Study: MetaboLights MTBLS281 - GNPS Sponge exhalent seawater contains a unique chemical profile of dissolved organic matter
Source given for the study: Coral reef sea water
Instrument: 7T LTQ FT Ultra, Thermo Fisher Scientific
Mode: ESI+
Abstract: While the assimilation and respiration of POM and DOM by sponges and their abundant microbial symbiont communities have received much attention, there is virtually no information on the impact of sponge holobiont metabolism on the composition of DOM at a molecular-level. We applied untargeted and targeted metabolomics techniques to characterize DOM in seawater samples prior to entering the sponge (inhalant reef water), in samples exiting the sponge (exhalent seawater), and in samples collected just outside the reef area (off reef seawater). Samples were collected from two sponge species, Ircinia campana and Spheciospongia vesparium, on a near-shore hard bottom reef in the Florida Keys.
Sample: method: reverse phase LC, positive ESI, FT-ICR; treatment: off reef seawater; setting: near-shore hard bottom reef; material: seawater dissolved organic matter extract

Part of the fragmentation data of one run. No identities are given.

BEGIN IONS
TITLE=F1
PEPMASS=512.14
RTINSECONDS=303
415.0932 5
450.1357 7
466.1296 14
467.0603 13
468.0287 24
476.1048 16
476.9540 16
490.1103 5
493.1267 27
494.0835 100
494.9856 47
END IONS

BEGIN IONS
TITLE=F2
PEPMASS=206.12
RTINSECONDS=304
148.0491 4
150.0097 8
160.0692 7
161.0813 6
162.0634 12
164.1069 9
164.9775 4
170.0727 4
177.0094 4
178.0201 16
188.0291 100
189.0868 11
191.0030 6
END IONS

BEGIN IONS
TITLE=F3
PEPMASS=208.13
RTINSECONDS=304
102.9316 7
106.9239 4
130.9413 63
138.0172 4
147.9988 7
149.0231 24
150.0683 5
152.1579 5
161.9773 13
164.1336 12
166.1464 11
190.1038 100
191.1258 13
END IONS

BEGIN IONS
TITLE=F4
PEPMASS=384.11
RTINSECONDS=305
251.9999 75
322.0793 7
324.3244 5
338.1302 16
339.1545 6
340.2012 16
348.1092 11
366.0894 100
367.0915 22
END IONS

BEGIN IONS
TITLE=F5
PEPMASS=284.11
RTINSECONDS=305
180.0776 4
210.1918 6
220.2128 6
224.1361 16
238.2505 20
239.1126 7
240.1327 13
242.0391 5
248.2019 9
249.1218 5
256.0825 9
265.2339 28
266.1289 100
266.9774 23
END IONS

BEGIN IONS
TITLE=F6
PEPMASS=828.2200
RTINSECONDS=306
458.0660 12
527.9592 18
623.7827 10
634.4517 17
712.6783 18
737.1119 12
766.2054 21
784.1544 34
787.5224 14
809.5422 45
810.1459 100
810.8639 10
811.4593 16
819.6668 12
END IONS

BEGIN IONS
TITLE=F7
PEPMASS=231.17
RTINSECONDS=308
71.9484 100
132.0110 32
172.2176 6
174.8930 6
185.0945 24
186.1513 12
186.9288 6
188.1075 8
188.9711 8
202.0086 10
203.0530 14
212.9895 84
213.9876 15
222.0594 7
END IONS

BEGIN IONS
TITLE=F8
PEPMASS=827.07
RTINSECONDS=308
566.2517 10
674.6220 13
703.1882 20
721.3985 16
746.1342 28
764.3777 32
767.0879 13
780.2177 16
782.2114 28
783.2473 24
787.2998 16
795.3861 18
808.2666 65
809.1158 100
END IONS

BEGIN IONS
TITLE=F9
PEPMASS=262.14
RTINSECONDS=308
176.1318 5
200.0393 8
202.0754 8
216.0656 17
217.0666 8
218.0400 21
219.0819 34
220.0421 21
226.1815 7
234.1352 8
243.2183 10
244.0820 100
245.1477 21
247.1600 5
END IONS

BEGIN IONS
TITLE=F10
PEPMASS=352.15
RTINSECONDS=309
288.1135 4
290.1100 6
292.1032 6
306.1571 10
307.0767 7
308.1071 13
315.8959 9
317.0211 5
324.1328 5
333.2433 7
334.1241 100
335.1302 17
END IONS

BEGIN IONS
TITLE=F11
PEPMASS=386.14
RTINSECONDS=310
324.2158 4
332.1675 5
340.1057 15
341.1179 14
342.2807 13
350.2187 8
351.0267 8
358.1642 5
368.0985 100
369.1109 21
END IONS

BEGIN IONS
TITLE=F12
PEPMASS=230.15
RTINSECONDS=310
83.8664 8
95.9414 9
96.9479 17
111.9451 9
113.9492 39
125.9178 21
170.0116 25
184.1559 8
186.0217 7
188.0359 9
194.0866 18
202.1090 12
212.0441 100
212.9685 16
END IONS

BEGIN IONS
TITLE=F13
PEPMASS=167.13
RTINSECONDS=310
110.9891 100
124.9892 44
125.8679 13
139.0406 7
140.0897 15
148.9733 28
149.9458 22
END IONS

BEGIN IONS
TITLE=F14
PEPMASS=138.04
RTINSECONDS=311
68.9834 11
80.0241 9
82.0327 16
82.9218 5
93.8935 4
95.0384 7
95.9028 100
98.0449 7
109.9923 42
111.0119 65
120.0607 38
120.9731 16
123.0925 5
END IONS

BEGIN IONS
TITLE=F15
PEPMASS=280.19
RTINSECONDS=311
166.0184 19
180.0712 8
194.1282 4
206.1316 9
218.1818 5
220.0797 12
222.0976 7
234.0691 18
236.1156 13
244.0567 8
252.2337 4
262.1076 100
263.0923 17
END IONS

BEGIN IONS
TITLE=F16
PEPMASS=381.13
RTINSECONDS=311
319.1320 9
321.2091 6
335.0978 17
336.0927 7
337.1228 15
345.0412 16
353.1717 5
362.3326 6
363.1058 100
364.1074 19
END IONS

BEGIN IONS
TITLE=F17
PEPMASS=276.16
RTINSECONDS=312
202.0984 5
212.2613 6
214.1107 13
216.0038 14
217.2407 5
218.1005 5
230.1448 22
231.0938 9
232.1018 26
240.1433 12
248.2038 13
258.1447 100
259.0964 19
267.1024 6
END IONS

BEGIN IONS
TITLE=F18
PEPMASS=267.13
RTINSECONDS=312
205.1295 5
207.0473 6
221.0869 16
222.0063 5
223.0828 8
231.0395 8
235.1987 4
239.0580 6
249.0636 100
250.0514 11
257.8952 4
267.1299 16
END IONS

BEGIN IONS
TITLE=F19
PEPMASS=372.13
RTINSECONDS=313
326.0755 10
327.1345 4
328.1459 8
336.0441 13
337.1126 7
353.1782 23
354.1272 100
355.0424 26
END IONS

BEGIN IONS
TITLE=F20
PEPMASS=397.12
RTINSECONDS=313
332.9412 5
335.0133 5
337.2047 5
351.1607 11
353.2438 9
361.0039 16
378.2599 10
379.0534 100
380.0660 17
387.9050 7
END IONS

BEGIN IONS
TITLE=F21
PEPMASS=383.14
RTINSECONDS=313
293.1616 4
323.0137 6
337.0560 14
339.1390 14
347.0312 12
365.0888 100
366.0443 17
END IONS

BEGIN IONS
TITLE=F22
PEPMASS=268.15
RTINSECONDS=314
166.0268 8
180.1271 6
194.0681 11
196.0339 7
208.1162 12
212.0964 7
222.0396 11
223.0702 5
224.0550 8
226.1839 4
232.1302 13
236.1076 6
250.0957 100
251.0215 8
END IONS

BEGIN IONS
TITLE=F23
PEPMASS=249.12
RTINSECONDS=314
180.0259 4
203.1090 8
204.1047 6
205.0639 7
206.0689 4
220.0315 4
221.1304 7
230.1124 14
231.0985 100
232.1827 10
END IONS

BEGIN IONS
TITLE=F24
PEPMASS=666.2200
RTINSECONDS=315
569.2797 5
594.7016 7
604.2011 11
605.0723 10
619.9485 7
621.0839 12
622.2044 18
630.2505 17
635.7134 7
647.2775 25
648.1002 100
648.8958 7
649.4131 12
657.7994 8
END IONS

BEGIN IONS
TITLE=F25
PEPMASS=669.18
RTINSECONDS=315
520.6063 11
545.1983 7
607.1638 15
615.2237 8
623.3075 8
624.3348 14
625.1585 21
632.0667 12
633.1465 18
634.0071 7
650.1885 44
651.1545 100
651.8818 14
652.4332 9
END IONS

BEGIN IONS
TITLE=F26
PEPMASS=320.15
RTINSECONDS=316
230.1758 6
246.0643 6
258.0610 10
274.0649 8
276.1515 9
284.0542 12
302.1204 100
303.0918 9
END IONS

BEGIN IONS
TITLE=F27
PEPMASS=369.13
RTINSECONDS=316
290.2354 11
307.1096 4
308.1380 20
322.2014 6
323.0620 10
324.1538 8
325.1429 8
333.0671 11
334.1236 4
350.2610 31
351.1000 100
352.0828 17
END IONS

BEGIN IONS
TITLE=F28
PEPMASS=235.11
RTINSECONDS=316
179.0109 9
189.0007 5
191.0613 11
206.9944 5
217.0334 100
218.0160 9
END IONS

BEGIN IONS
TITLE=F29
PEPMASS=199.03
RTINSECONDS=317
80.9342 14
82.9233 35
92.9286 14
94.9191 14
97.0405 43
99.9044 17
107.0063 29
114.0257 16
116.0926 16
120.9745 25
157.9399 34
163.1252 19
181.0286 100
182.0209 16
END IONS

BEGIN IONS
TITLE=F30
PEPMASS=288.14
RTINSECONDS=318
151.1560 5
168.0890 52
226.2057 5
228.1640 5
234.1603 23
242.1617 7
244.1081 12
252.1575 37
269.1883 4
270.1065 100
271.0467 12
END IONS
